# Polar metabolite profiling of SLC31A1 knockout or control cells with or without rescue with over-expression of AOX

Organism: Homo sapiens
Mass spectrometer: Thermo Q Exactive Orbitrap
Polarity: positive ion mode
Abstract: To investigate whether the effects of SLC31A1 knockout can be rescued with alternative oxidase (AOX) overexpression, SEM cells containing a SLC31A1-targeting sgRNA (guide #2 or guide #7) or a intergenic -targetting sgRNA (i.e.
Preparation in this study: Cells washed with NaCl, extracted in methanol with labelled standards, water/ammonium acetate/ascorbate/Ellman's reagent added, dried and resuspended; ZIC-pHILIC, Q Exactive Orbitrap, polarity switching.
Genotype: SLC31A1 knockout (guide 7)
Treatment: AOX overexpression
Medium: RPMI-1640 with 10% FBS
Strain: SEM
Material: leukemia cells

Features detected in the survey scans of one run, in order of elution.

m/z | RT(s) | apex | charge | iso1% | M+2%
175.148 | 347 | 2.9e4 | - | - | -
319.081 | 347 | 2.8e4 | - | - | -
191.164 | 347 | 2.7e4 | - | - | -
169.086 | 347 | 2.7e4 | - | - | -
319.065 | 349 | 9.4e4 | - | - | -
390.119 | 349 | 6.5e4 | - | - | -
139.115 | 349 | 6.4e4 | - | - | -
318.117 | 349 | 4.3e4 | - | - | -
135.102 | 349 | 3.3e4 | - | - | -
142.123 | 349 | 3.0e4 | - | - | -
382.999 | 349 | 2.8e4 | - | - | -
392.118 | 349 | 2.2e4 | - | - | -
90.055 | 350 | 2.4e5 | - | - | -
364.988 | 350 | 2.1e5 | 1 | 21 | -
134.118 | 350 | 1.1e5 | - | - | -
138.122 | 350 | 5.4e4 | - | - | -
113.071 | 350 | 4.7e4 | - | - | -
457.303 | 350 | 4.6e4 | - | - | -
498.027 | 350 | 4.2e4 | - | - | -
203.175 | 350 | 3.4e4 | - | - | -
198.055 | 350 | 3.0e4 | - | - | -
482.404 | 350 | 2.9e4 | - | - | -
438.377 | 350 | 2.8e4 | - | - | -
229.043 | 350 | 2.7e4 | - | - | -
72.044 | 352 | 1.9e5 | - | - | -
113.023 | 352 | 5.5e4 | - | - | -
225.087 | 352 | 5.0e4 | - | - | -
198.076 | 352 | 2.9e4 | - | - | -
140.016 | 352 | 2.8e4 | - | - | -
125.090 | 352 | 2.8e4 | - | - | -
219.057 | 352 | 2.2e4 | - | - | -
138.076 | 353 | 3.0e5 | - | - | -
232.154 | 353 | 1.2e5 | - | - | -
410.072 | 353 | 1.1e5 | - | - | -
428.082 | 353 | 8.0e4 | - | - | -
320.077 | 353 | 7.9e4 | - | - | -
249.108 | 353 | 6.1e4 | - | - | -
175.090 | 353 | 4.8e4 | - | - | -
210.061 | 353 | 4.7e4 | - | - | -
152.016 | 353 | 3.5e4 | - | - | -
337.104 | 353 | 3.3e4 | - | - | -
145.985 | 353 | 2.8e4 | - | - | -
290.269 | 355 | 4.9e4 | - | - | -
235.081 | 355 | 3.8e4 | - | - | -
221.092 | 355 | 3.4e4 | - | - | -
434.333 | 355 | 2.7e4 | - | - | -
183.102 | 355 | 2.3e4 | - | - | -
136.022 | 356 | 6.5e4 | - | - | -
102.051 | 356 | 6.0e4 | - | - | -
103.052 | 356 | 5.3e4 | - | - | -
121.062 | 356 | 3.6e4 | - | - | -
167.107 | 356 | 3.3e4 | - | - | -
279.093 | 356 | 2.7e4 | - | - | -
319.093 | 356 | 2.6e4 | - | - | -
164.092 | 356 | 2.6e4 | - | - | -
131.034 | 356 | 2.5e4 | - | - | -
403.303 | 356 | 2.4e4 | - | - | -
179.081 | 356 | 2.2e4 | - | - | -
462.361 | 356 | 2.1e4 | - | - | -
516.037 | 358 | 2.9e5 | 1 | 24 | -
90.547 | 358 | 3.9e4 | - | - | -
174.112 | 358 | 3.8e4 | - | - | -
408.112 | 358 | 2.7e4 | - | - | -
270.120 | 359 | 9.4e4 | - | - | -
144.081 | 359 | 4.0e4 | - | - | -
338.088 | 359 | 3.9e4 | - | - | -
159.092 | 359 | 3.5e4 | - | - | -
400.253 | 359 | 2.7e4 | - | - | -
84.044 | 361 | 2.8e5 | - | - | -
152.054 | 361 | 1.3e5 | - | - | -
294.054 | 361 | 3.9e4 | - | - | -
871.936 | 361 | 3.4e4 | - | - | -
165.066 | 361 | 2.2e4 | - | - | -
146.060 | 362 | 6.0e4 | - | - | -
110.060 | 362 | 3.5e4 | - | - | -
136.039 | 362 | 3.4e4 | - | - | -
103.955 | 362 | 3.2e4 | - | - | -
277.200 | 362 | 2.4e4 | - | - | -
212.149 | 362 | 2.4e4 | - | - | -
131.107 | 362 | 2.3e4 | - | - | -
140.044 | 364 | 1.1e5 | - | - | -
272.135 | 364 | 7.7e4 | - | - | -
120.070 | 364 | 6.9e4 | - | - | -
156.066 | 364 | 6.9e4 | - | - | -
122.070 | 364 | 5.9e4 | - | - | -
120.062 | 364 | 5.4e4 | - | - | -
452.928 | 364 | 3.6e4 | - | - | -
232.099 | 364 | 2.8e4 | - | - | -
156.020 | 364 | 2.3e4 | - | - | -
366.984 | 364 | 2.3e4 | - | - | -
102.058 | 365 | 8.1e4 | - | - | -
155.075 | 365 | 6.1e4 | - | - | -
107.065 | 365 | 3.8e4 | - | - | -
120.100 | 365 | 2.5e4 | - | - | -
306.081 | 365 | 2.5e4 | - | - | -
119.082 | 367 | 2.8e5 | - | - | -
185.165 | 367 | 8.1e4 | - | - | -
250.109 | 367 | 5.3e4 | - | - | -
132.081 | 367 | 3.1e4 | - | - | -
180.032 | 367 | 3.0e4 | - | - | -
